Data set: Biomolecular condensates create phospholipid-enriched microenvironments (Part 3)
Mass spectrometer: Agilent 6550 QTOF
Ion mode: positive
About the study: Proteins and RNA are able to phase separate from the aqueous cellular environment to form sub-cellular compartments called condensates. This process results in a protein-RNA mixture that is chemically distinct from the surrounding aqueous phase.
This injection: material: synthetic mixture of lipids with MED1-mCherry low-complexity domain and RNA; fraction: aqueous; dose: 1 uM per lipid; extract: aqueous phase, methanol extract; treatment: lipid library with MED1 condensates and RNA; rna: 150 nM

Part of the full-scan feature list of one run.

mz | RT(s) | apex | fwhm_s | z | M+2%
228.228 | 1516 | 5.7e3 | 6 | - | -
253.142 | 1517 | 3.3e4 | 234 | - | -
175.109 | 1517 | 9.4e3 | 22 | - | -
301.140 | 1518 | 8.6e3 | 34 | - | -
281.173 | 1518 | 7.9e3 | 43 | - | -
247.202 | 1518 | 7.6e3 | 4 | - | -
269.208 | 1518 | 5.7e3 | 40 | - | -
227.157 | 1519 | 1.4e4 | 34 | - | -
313.194 | 1520 | 1.3e4 | 58 | - | -
163.073 | 1520 | 1.2e4 | 68 | - | -
240.163 | 1520 | 5.2e3 | 15 | - | -
280.161 | 1521 | 9.0e3 | 51 | - | -
340.212 | 1521 | 7.7e3 | 50 | - | -
339.221 | 1521 | 6.5e3 | 28 | - | -
201.112 | 1521 | 6.1e3 | 6 | - | -
137.058 | 1522 | 1.3e4 | 82 | - | -
332.101 | 1522 | 6.0e3 | 22 | - | -
281.208 | 1522 | 5.5e3 | 40 | - | -
249.146 | 1522 | 5.0e3 | 5 | - | -
344.113 | 1523 | 3.2e4 | 60 | - | -
165.053 | 1523 | 2.3e4 | 216 | - | -
300.163 | 1523 | 1.3e4 | 36 | - | -
297.223 | 1523 | 6.3e3 | 38 | - | -
240.959 | 1523 | 5.0e3 | 14 | - | -
149.022 | 1524 | 3.5e4 | 388 | - | -
181.048 | 1524 | 1.1e4 | 71 | - | -
348.185 | 1524 | 8.7e3 | 33 | - | -
317.170 | 1524 | 6.9e3 | 36 | - | -
328.109 | 1524 | 6.8e3 | 25 | - | -
205.118 | 1524 | 4.5e3 | 8 | - | -
292.269 | 1524 | 4.4e3 | 4 | - | -
334.169 | 1525 | 8.9e3 | 33 | - | -
316.161 | 1525 | 6.6e3 | 14 | - | -
250.186 | 1525 | 5.7e3 | 30 | - | -
291.194 | 1526 | 3.1e4 | 208 | - | -
239.125 | 1526 | 1.2e4 | 53 | - | -
287.233 | 1526 | 1.0e4 | 48 | - | -
247.204 | 1526 | 7.3e3 | 34 | - | -
251.126 | 1526 | 6.5e3 | 41 | - | -
278.258 | 1526 | 4.8e3 | 9 | - | -
280.256 | 1526 | 4.5e3 | 19 | - | -
105.032 | 1526 | 4.0e3 | 27 | - | -
162.098 | 1527 | 2.0e4 | 171 | - | -
245.186 | 1527 | 1.2e4 | 46 | - | -
285.168 | 1527 | 1.2e4 | 56 | - | -
197.078 | 1527 | 8.8e3 | 34 | - | -
291.227 | 1527 | 7.4e3 | 18 | - | -
275.234 | 1527 | 6.8e3 | 30 | - | -
259.167 | 1527 | 6.6e3 | 25 | - | -
275.164 | 1527 | 6.0e3 | 36 | - | -
207.098 | 1527 | 4.4e3 | 6 | - | -
260.148 | 1527 | 3.3e3 | 7 | - | -
249.219 | 1528 | 1.8e4 | 99 | - | -
331.186 | 1528 | 1.5e4 | 45 | - | -
107.047 | 1528 | 1.3e4 | 66 | - | -
267.193 | 1528 | 9.1e3 | 52 | - | -
247.224 | 1528 | 8.8e3 | 47 | - | -
253.214 | 1528 | 7.7e3 | 36 | - | -
265.211 | 1528 | 7.1e3 | 30 | - | -
291.158 | 1528 | 5.5e3 | 16 | - | -
81.029 | 1528 | 5.2e3 | 26 | - | -
241.141 | 1528 | 4.5e3 | 7 | - | -
239.230 | 1528 | 4.5e3 | 14 | - | -
215.161 | 1528 | 4.2e3 | 13 | - | -
217.156 | 1528 | 3.8e3 | 12 | - | -
298.200 | 1528 | 3.6e3 | 9 | - | -
238.115 | 1529 | 3.1e4 | 418 | - | -
291.264 | 1529 | 1.3e4 | 70 | - | -
213.147 | 1529 | 1.3e4 | 71 | - | -
228.231 | 1529 | 7.2e3 | 34 | - | -
170.088 | 1529 | 6.5e3 | 13 | - | -
342.195 | 1529 | 5.2e3 | 7 | - | -
261.183 | 1529 | 5.1e3 | 36 | - | -
270.171 | 1529 | 5.1e3 | 17 | - | -
241.179 | 1529 | 4.7e3 | 22 | - | -
185.116 | 1529 | 4.2e3 | 24 | - | -
207.101 | 1529 | 3.9e3 | 23 | - | -
273.218 | 1530 | 1.6e4 | 58 | 1 | -
259.199 | 1530 | 1.4e4 | 45 | - | -
241.214 | 1530 | 1.3e4 | 68 | 1 | -
427.279 | 1530 | 1.3e4 | 92 | - | -
323.184 | 1530 | 1.3e4 | 78 | - | -
214.088 | 1530 | 1.1e4 | 58 | - | -
254.146 | 1530 | 7.2e3 | 31 | - | -
247.164 | 1530 | 6.7e3 | 30 | - | -
309.282 | 1530 | 5.4e3 | 21 | - | -
322.292 | 1530 | 4.5e3 | 26 | - | -
301.170 | 1530 | 4.4e3 | 15 | - | -
301.211 | 1530 | 3.9e3 | 12 | - | -
313.275 | 1530 | 3.1e3 | 24 | - | -
209.078 | 1531 | 1.5e4 | 42 | - | -
285.209 | 1531 | 8.4e3 | 19 | - | -
64.013 | 1531 | 7.1e3 | 34 | - | -
275.255 | 1531 | 6.8e3 | 42 | - | -
344.219 | 1531 | 5.3e3 | 17 | - | -
231.172 | 1531 | 5.3e3 | 33 | - | -
367.990 | 1531 | 4.5e3 | 20 | - | -
190.106 | 1531 | 4.2e3 | 10 | - | -
143.108 | 1531 | 3.8e3 | 5 | - | -
199.131 | 1531 | 3.7e3 | 10 | - | -
